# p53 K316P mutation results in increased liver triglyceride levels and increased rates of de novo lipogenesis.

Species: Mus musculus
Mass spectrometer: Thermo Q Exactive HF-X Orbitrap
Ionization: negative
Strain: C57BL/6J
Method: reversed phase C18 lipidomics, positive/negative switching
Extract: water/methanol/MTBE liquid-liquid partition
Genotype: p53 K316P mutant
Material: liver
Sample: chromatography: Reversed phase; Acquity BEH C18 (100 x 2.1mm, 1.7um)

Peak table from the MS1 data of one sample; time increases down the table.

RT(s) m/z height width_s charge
710 826.6341 8.6e5 8 -
710 732.5770 7.7e5 13 -
710 499.0389 5.6e5 21 -
710 303.0270 5.4e5 16 -
711 1051.8125 1.1e6 7 -
711 680.5771 1.0e6 7 -
711 726.5827 9.8e5 11 -
711 1586.2635 5.5e5 7 -
712 976.5837 1.1e6 7 -
712 1754.2999 9.1e5 11 1
712 1635.3078 8.5e5 7 -
714 628.5451 5.2e5 7 -
715 746.5717 9.7e5 5 1
715 806.6098 8.5e5 12 1
715 1643.3439 7.5e5 7 -
715 673.4825 6.7e5 34 -
715 889.6190 5.6e5 11 -
715 863.5294 5.5e5 12 -
715 781.5968 5.1e5 7 -
715 886.5542 4.1e5 15 -
717 871.6612 9.4e5 5 -
717 814.6782 8.2e5 5 -
717 647.6188 3.8e5 8 -
717 855.5978 3.6e5 26 -
717 993.6520 3.6e5 7 -
717 804.5760 3.4e5 27 -
717 866.5914 2.7e5 8 -
718 762.5094 4.9e5 77 -
718 671.4670 4.6e5 26 -
718 291.9876 4.4e5 80 -
718 654.6049 4.2e5 7 -
718 743.5437 3.5e5 15 -
718 924.6695 3.0e5 5 -
718 723.4990 2.4e5 9 -
718 313.0480 2.0e5 23 -
718 312.1726 1.7e5 9 -
718 740.5233 1.6e5 8 -
719 927.5756 9.2e5 7 -
719 1048.8094 6.4e5 4 -
719 743.6084 5.9e5 7 -
